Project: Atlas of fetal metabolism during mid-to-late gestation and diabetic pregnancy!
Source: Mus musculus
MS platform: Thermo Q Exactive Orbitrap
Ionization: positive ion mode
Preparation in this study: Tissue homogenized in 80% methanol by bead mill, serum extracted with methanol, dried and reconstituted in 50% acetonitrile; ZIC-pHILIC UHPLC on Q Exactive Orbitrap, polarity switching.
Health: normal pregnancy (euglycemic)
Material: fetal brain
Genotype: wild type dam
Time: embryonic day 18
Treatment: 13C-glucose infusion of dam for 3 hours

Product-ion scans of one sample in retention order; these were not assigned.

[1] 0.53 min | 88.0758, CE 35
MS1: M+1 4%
<mz_values>72.081 52.978 52.834</mz_values>
<intensity_values>100 10 10</intensity_values>

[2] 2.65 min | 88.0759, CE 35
<mz_values>72.081 70.066 60.025</mz_values>
<intensity_values>100 13 12</intensity_values>

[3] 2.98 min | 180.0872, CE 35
<mz_values>105.034 180.087 89.060 122.942 141.891 158.915 64.093</mz_values>
<intensity_values>100 54 38 26 21 18 17</intensity_values>

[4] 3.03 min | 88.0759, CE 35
<mz_values>72.081 70.066 84.942 66.054</mz_values>
<intensity_values>100 16 12 10</intensity_values>

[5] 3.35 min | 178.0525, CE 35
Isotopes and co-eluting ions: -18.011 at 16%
<mz_values>89.060 158.697 65.088 66.638 56.449</mz_values>
<intensity_values>100 97 80 76 72</intensity_values>

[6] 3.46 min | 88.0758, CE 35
<mz_values>72.081 82.454 78.784 51.557</mz_values>
<intensity_values>100 11 11 9</intensity_values>

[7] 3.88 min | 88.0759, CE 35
<mz_values>72.081 70.697 69.373</mz_values>
<intensity_values>100 10 9</intensity_values>

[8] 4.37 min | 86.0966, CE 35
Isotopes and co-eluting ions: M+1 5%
<mz_values>86.097 69.070 57.034 62.015</mz_values>
<intensity_values>100 9 3 2</intensity_values>

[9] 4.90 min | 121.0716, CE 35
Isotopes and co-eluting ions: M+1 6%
<mz_values>118.035 100.024 63.045 80.050</mz_values>
<intensity_values>100 86 14 14</intensity_values>

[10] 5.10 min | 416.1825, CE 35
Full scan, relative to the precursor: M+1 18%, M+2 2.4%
<mz_values>212.094</mz_values>
<intensity_values>100</intensity_values>

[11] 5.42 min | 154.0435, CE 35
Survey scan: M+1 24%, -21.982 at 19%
<mz_values>110.071 103.046 91.421 96.885 146.704 80.330 53.690 58.717 55.827</mz_values>
<intensity_values>100 10 9 9 9 9 8 7 7</intensity_values>

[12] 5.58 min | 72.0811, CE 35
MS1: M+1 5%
<mz_values>72.081 57.058 56.050 55.055 53.039</mz_values>
<intensity_values>100 27 4 4 3</intensity_values>

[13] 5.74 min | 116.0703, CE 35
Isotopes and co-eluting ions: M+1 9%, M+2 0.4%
<mz_values>70.066 116.070</mz_values>
<intensity_values>100 46</intensity_values>

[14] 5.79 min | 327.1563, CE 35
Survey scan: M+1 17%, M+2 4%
<mz_values>212.094</mz_values>
<intensity_values>100</intensity_values>

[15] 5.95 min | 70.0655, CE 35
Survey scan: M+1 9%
<mz_values>70.066 68.050</mz_values>
<intensity_values>100 1</intensity_values>

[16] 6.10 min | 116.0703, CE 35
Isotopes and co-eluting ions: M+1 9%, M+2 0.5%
<mz_values>70.066 116.070</mz_values>
<intensity_values>100 45</intensity_values>

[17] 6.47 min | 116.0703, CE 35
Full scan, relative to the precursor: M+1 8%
<mz_values>70.066 116.070</mz_values>
<intensity_values>100 46</intensity_values>

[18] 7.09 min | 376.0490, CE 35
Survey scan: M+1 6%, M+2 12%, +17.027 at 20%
<mz_values>126.022</mz_values>
<intensity_values>100</intensity_values>

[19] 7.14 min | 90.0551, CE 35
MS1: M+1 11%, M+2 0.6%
<mz_values>90.055 72.081 83.657</mz_values>
<intensity_values>100 8 4</intensity_values>

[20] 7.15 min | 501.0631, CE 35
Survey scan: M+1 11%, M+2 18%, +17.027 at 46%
<mz_values>126.022 251.036</mz_values>
<intensity_values>100 5</intensity_values>

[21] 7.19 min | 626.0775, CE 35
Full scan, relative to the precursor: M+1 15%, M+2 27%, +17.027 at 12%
<mz_values>126.022 251.036</mz_values>
<intensity_values>100 29</intensity_values>

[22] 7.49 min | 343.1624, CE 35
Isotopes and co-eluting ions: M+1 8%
<mz_values>212.094 132.076 90.055</mz_values>
<intensity_values>100 32 3</intensity_values>

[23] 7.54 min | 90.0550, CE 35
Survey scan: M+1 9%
<mz_values>90.055 72.081 85.884 79.078</mz_values>
<intensity_values>100 15 5 5</intensity_values>

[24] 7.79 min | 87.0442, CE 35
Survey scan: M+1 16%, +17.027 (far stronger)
<mz_values>87.044 70.037 69.053 69.034</mz_values>
<intensity_values>100 25 2 1</intensity_values>

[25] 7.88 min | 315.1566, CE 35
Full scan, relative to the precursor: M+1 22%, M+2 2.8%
<mz_values>212.094 184.073</mz_values>
<intensity_values>100 17</intensity_values>

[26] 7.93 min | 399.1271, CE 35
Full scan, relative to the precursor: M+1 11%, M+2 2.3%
<mz_values>184.073 250.092 136.061 86.097 97.028 124.999 102.055</mz_values>
<intensity_values>100 6 5 5 4 2 2</intensity_values>

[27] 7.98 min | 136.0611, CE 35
<mz_values>136.062 89.043 90.046 74.024 76.031 118.041 75.027</mz_values>
<intensity_values>100 95 90 86 84 37 26</intensity_values>

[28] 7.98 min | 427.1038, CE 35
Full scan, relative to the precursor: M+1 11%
<mz_values>244.039 86.097 350.021 202.976 212.094 368.032 104.107</mz_values>
<intensity_values>100 11 11 7 7 6 3</intensity_values>

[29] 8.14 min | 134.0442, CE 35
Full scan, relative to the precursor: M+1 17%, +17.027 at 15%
<mz_values>74.024 88.040 116.034 134.044 70.029</mz_values>
<intensity_values>100 88 18 12 3</intensity_values>

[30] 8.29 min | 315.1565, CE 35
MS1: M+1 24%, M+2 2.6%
<mz_values>212.094</mz_values>
<intensity_values>100</intensity_values>

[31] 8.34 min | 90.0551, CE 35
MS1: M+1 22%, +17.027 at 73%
<mz_values>72.081 90.055 78.416 73.415 79.863 51.745</mz_values>
<intensity_values>100 34 14 14 13 11</intensity_values>

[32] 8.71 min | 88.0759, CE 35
<mz_values>72.081 71.822 54.126 51.288</mz_values>
<intensity_values>100 13 12 10</intensity_values>

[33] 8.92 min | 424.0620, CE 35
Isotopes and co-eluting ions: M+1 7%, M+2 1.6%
<mz_values>142.026</mz_values>
<intensity_values>100</intensity_values>

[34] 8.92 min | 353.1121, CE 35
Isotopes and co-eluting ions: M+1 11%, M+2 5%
<mz_values>212.094</mz_values>
<intensity_values>100</intensity_values>

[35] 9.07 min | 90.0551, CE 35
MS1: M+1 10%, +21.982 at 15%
<mz_values>72.081 90.055 74.965</mz_values>
<intensity_values>100 37 13</intensity_values>

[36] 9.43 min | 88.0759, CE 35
<mz_values>72.081 62.947 60.389 77.507 84.198 76.538 50.747</mz_values>
<intensity_values>100 15 14 13 13 13 11</intensity_values>

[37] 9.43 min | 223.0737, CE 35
<mz_values>149.023 134.027 88.022 125.042 89.077 66.959 153.856 141.130 56.053 56.004</mz_values>
<intensity_values>100 69 31 14 12 11 11 11 10 9</intensity_values>

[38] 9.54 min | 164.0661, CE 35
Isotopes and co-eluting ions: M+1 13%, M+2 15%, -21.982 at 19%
<mz_values>120.080 124.087 118.086 74.024</mz_values>
<intensity_values>100 65 19 18</intensity_values>

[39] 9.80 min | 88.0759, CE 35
<mz_values>72.081 69.180 56.118</mz_values>
<intensity_values>100 11 10</intensity_values>

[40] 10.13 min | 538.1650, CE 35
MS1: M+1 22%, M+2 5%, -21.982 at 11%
<mz_values>234.076 144.992 112.073</mz_values>
<intensity_values>100 54 11</intensity_values>

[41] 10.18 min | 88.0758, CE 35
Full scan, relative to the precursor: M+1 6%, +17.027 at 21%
<mz_values>72.081 73.085 57.347 58.082</mz_values>
<intensity_values>100 14 10 10</intensity_values>

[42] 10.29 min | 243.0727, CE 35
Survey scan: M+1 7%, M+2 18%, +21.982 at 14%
<mz_values>134.045 84.045 107.039 222.873</mz_values>
<intensity_values>100 80 30 28</intensity_values>

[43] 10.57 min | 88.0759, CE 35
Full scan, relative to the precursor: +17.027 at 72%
<mz_values>72.081 66.118 65.360 73.178 67.467 58.878</mz_values>
<intensity_values>100 14 12 12 11 10</intensity_values>

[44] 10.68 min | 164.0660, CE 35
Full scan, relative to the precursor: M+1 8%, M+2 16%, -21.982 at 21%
<mz_values>120.081 118.086 124.087 149.024 100.024 106.065</mz_values>
<intensity_values>100 82 73 45 42 38</intensity_values>

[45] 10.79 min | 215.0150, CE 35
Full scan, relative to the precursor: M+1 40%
<mz_values>215.015 74.097 90.091 159.881 54.957</mz_values>
<intensity_values>100 13 11 10 9</intensity_values>

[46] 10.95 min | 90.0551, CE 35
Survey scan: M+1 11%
<mz_values>72.081 58.583 51.129</mz_values>
<intensity_values>100 13 12</intensity_values>

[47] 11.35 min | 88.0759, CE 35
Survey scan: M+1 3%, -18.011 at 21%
<mz_values>72.081 58.189 62.174</mz_values>
<intensity_values>100 14 13</intensity_values>

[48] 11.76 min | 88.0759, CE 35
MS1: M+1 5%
<mz_values>72.081 86.172 58.979 59.007 84.141</mz_values>
<intensity_values>100 17 17 16 15</intensity_values>

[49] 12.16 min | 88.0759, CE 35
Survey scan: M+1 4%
<mz_values>72.081 73.085 83.508</mz_values>
<intensity_values>100 19 14</intensity_values>

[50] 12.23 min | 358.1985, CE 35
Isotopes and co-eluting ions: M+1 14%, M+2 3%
<mz_values>212.094</mz_values>
<intensity_values>100</intensity_values>

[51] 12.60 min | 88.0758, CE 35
<mz_values>72.081 73.084 72.950 57.000</mz_values>
<intensity_values>100 33 18 17</intensity_values>

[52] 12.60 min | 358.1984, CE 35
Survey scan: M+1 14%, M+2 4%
<mz_values>212.094</mz_values>
<intensity_values>100</intensity_values>

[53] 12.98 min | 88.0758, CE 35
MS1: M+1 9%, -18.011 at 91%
<mz_values>72.081 73.085 75.815 81.051 70.253 71.851 78.775</mz_values>
<intensity_values>100 38 17 17 16 15 15</intensity_values>

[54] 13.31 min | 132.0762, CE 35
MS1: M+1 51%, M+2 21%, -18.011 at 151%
<mz_values>90.055 132.076 86.096 86.060 114.054</mz_values>
<intensity_values>100 85 63 29 17</intensity_values>

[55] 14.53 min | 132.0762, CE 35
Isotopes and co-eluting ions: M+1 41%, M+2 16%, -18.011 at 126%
<mz_values>90.055 86.097 132.076 86.061 57.065</mz_values>
<intensity_values>100 67 65 22 12</intensity_values>

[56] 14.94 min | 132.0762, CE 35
<mz_values>132.076 86.097 90.055 86.060</mz_values>
<intensity_values>100 78 78 29</intensity_values>

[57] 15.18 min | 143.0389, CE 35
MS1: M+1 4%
<mz_values>120.023 97.008 102.013 97.101 143.039 102.023</mz_values>
<intensity_values>100 13 3 3 3 3</intensity_values>

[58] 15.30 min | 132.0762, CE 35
<mz_values>132.077 90.055 86.097 86.060</mz_values>
<intensity_values>100 67 52 15</intensity_values>

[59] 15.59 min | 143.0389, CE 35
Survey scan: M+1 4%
<mz_values>120.023 97.008 143.040 98.060 102.014</mz_values>
<intensity_values>100 17 5 4 3</intensity_values>

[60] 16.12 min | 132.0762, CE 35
<mz_values>132.077 86.097 90.055 114.055 86.060</mz_values>
<intensity_values>100 93 74 27 21</intensity_values>

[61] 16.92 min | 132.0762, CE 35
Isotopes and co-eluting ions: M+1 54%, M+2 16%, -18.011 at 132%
<mz_values>86.097 90.055 132.076 86.061 114.054 121.853</mz_values>
<intensity_values>100 72 63 33 28 25</intensity_values>

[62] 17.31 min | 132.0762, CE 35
<mz_values>90.055 132.077 86.097 86.060 53.948</mz_values>
<intensity_values>100 82 75 21 16</intensity_values>

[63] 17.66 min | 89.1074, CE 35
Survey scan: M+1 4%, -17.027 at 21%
<mz_values>72.081</mz_values>
<intensity_values>100</intensity_values>

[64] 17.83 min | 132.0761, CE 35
<mz_values>86.097 132.077 90.055 69.070 88.947</mz_values>
<intensity_values>100 88 68 22 22</intensity_values>

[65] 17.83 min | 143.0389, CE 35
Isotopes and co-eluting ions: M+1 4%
<mz_values>120.023 97.008 78.997 102.013</mz_values>
<intensity_values>100 16 3 2</intensity_values>

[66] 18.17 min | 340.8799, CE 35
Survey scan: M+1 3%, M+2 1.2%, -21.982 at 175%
<mz_values>128.953 234.918</mz_values>
<intensity_values>100 4</intensity_values>

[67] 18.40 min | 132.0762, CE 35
<mz_values>86.097 132.076 86.060 90.056</mz_values>
<intensity_values>100 70 42 38</intensity_values>

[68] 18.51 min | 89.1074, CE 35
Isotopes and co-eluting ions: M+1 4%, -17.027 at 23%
<mz_values>72.081</mz_values>
<intensity_values>100</intensity_values>

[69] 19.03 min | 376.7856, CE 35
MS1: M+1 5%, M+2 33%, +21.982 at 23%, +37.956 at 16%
<mz_values>176.875</mz_values>
<intensity_values>100</intensity_values>

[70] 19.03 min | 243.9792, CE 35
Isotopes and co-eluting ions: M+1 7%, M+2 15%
<mz_values>114.301 73.585 91.285 60.123 92.333 52.555 67.742 63.881 102.145 55.850 54.837 53.630 53.900 50.729</mz_values>
<intensity_values>100 98 96 92 88 84 82 82 81 76 74 71 70 68</intensity_values>

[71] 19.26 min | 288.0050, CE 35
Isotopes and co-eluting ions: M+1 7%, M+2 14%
<mz_values>243.981 91.287 54.981 225.550 276.680 73.919 86.296 96.622 85.514 52.131 51.307</mz_values>
<intensity_values>100 52 27 27 24 23 23 22 21 20 19</intensity_values>

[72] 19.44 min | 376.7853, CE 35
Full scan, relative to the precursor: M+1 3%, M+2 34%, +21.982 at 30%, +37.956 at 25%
<mz_values>176.875</mz_values>
<intensity_values>100</intensity_values>

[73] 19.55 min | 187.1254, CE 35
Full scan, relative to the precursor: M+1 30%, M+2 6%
<mz_values>88.022 187.126 83.086 145.080</mz_values>
<intensity_values>100 70 13 12</intensity_values>

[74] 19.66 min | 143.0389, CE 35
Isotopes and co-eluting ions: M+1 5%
<mz_values>120.023 97.008 97.101 143.040 98.059</mz_values>
<intensity_values>100 13 4 3 3</intensity_values>
